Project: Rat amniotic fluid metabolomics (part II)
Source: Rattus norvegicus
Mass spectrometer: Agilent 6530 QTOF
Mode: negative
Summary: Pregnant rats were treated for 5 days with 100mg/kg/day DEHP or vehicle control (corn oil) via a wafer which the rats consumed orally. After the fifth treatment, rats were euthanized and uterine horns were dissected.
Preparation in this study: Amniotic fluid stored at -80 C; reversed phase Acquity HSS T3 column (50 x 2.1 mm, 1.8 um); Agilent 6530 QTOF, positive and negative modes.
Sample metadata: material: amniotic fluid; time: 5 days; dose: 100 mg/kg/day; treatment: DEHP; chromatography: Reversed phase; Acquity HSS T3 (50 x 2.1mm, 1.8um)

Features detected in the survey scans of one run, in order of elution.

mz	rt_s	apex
753.219	197	1.1e3
752.230	197	2.0e3
573.129	197	1.3e3
462.187	197	1.2e3
513.133	197	1.2e3
349.064	198	1.3e3
308.084	198	1.2e3
358.148	200	4.1e3
357.176	200	9.8e2
149.027	201	1.7e3
157.011	201	3.0e3
217.021	202	1.6e3
207.930	202	1.1e3
247.014	202	9.4e2
180.973	203	2.3e3
277.119	203	1.0e3
102.957	203	1.7e3
248.962	204	1.7e3
304.914	204	1.4e3
166.924	204	1.4e3
218.981	204	1.1e3
242.944	205	4.1e3
145.053	205	1.1e3
232.917	206	1.2e3
178.975	206	1.1e3
146.982	206	2.3e3
207.051	206	9.6e2
164.932	207	3.6e3
310.931	207	1.5e3
190.928	208	1.1e3
207.932	208	9.3e2
175.009	209	4.1e3
215.033	209	1.9e3
197.023	209	1.3e3
253.031	209	1.1e3
229.069	209	3.6e3
270.096	209	1.4e3
249.035	209	1.1e3
177.011	209	1.1e3
343.128	210	1.5e3
260.067	210	1.2e3
339.057	211	4.1e3
329.028	211	1.8e3
391.005	211	9.6e2
253.120	211	2.6e3
254.080	212	5.1e3
561.108	212	1.1e3
253.117	212	1.8e3
559.109	212	1.6e3
262.045	213	2.6e3
264.042	213	1.9e3
116.062	213	1.5e3
325.016	213	1.5e3
497.140	213	4.8e3
658.224	213	2.3e3
249.086	213	2.1e3
251.079	213	1.2e3
303.071	213	1.0e3
550.099	213	1.0e3
143.038	213	9.3e2
489.109	214	2.9e3
841.304	214	2.7e3
145.052	214	2.7e3
869.262	214	1.7e3
300.073	214	1.6e3
713.179	214	1.2e3
702.146	214	1.1e3
710.174	214	1.1e3
398.166	214	1.1e3
195.052	214	1.1e3
700.151	214	9.4e2
433.147	214	4.8e3
487.112	214	3.7e3
877.277	214	3.2e3
870.259	214	3.0e3
653.201	214	2.1e3
659.217	214	2.0e3
717.192	214	1.9e3
881.291	214	1.8e3
99.045	214	1.6e3
204.213	214	1.6e3
523.143	214	1.2e3
232.065	214	1.2e3
885.287	214	1.1e3
552.091	214	9.9e2
221.095	214	9.9e2
495.117	214	9.9e2
548.100	214	9.8e2
868.263	215	2.6e3
875.279	215	2.3e3
265.035	215	2.3e3
481.095	215	2.0e3
839.308	215	1.8e3
274.069	215	1.5e3
384.163	215	1.4e3
421.218	215	1.4e3
551.089	215	1.1e3
715.180	215	1.1e3
307.069	215	1.0e3
681.225	215	9.7e2
405.223	215	2.8e3
135.030	215	1.9e3
709.167	215	1.3e3
549.097	215	1.3e3
665.182	215	1.1e3
346.092	215	1.1e3
550.091	215	9.6e2
240.077	216	4.6e3
301.065	216	2.8e3
144.066	216	2.0e3
161.046	216	1.6e3
428.180	216	1.2e3
307.073	216	1.2e3
349.013	216	1.1e3
488.116	216	1.1e3
335.036	217	2.3e3
129.055	217	1.1e3
407.043	217	1.0e3
401.028	218	2.2e3
341.052	218	1.7e3
253.061	218	1.2e3
89.025	218	2.9e3
239.009	218	2.2e3
315.094	219	1.4e3
293.061	219	1.8e3
201.038	219	1.6e3
310.114	219	1.3e3
146.982	220	2.9e3
157.011	221	2.7e3
190.927	221	1.3e3
458.178	221	1.1e3
157.012	228	3.0e3
131.076	228	9.3e2
249.037	229	3.2e3
131.071	229	1.1e3
311.006	229	1.0e3
238.930	229	9.7e2
422.113	231	1.1e3
178.977	231	1.5e3
473.194	232	3.2e3
316.003	232	2.0e3
318.001	232	1.4e3
308.135	232	2.8e3
332.097	232	1.5e3
437.217	232	1.4e3
286.091	233	1.4e3
190.930	233	1.2e3
310.932	234	1.5e3
232.064	234	1.1e3
310.930	238	1.9e3
190.927	238	1.2e3
322.140	238	1.2e3
218.978	239	9.7e2
248.962	241	1.8e3
178.973	241	1.2e3
304.913	241	1.4e3
197.026	241	1.4e3
232.916	241	1.4e3
196.061	243	2.4e3
164.930	243	3.9e3
137.024	243	1.3e3
190.054	244	2.0e3
146.982	245	1.8e3
232.917	250	1.3e3
207.931	250	1.3e3
222.077	253	3.7e3
215.033	253	1.5e3
158.082	253	2.6e3
207.051	254	9.5e2
131.071	256	3.5e3
203.082	256	2.3e3
198.048	257	1.8e3
254.080	257	1.5e3
333.022	257	9.9e2
309.118	257	9.7e2
265.030	258	3.1e3
241.068	258	3.1e3
327.001	258	2.2e3
343.073	258	1.3e3
349.090	258	1.2e3
259.013	259	4.9e3
241.070	259	3.1e3
394.987	259	1.1e3
189.011	260	2.9e3
207.931	260	1.1e3
316.969	260	9.4e2
145.043	262	2.8e3
181.018	263	1.5e3
130.083	265	2.9e3
248.969	267	1.7e3
426.144	267	1.3e3
343.087	268	1.9e3
386.116	268	9.6e2
335.055	269	1.0e3
207.049	272	1.1e3
197.036	273	1.7e3
102.957	274	2.1e3
349.100	274	1.2e3
304.914	275	1.5e3
281.111	275	4.8e3
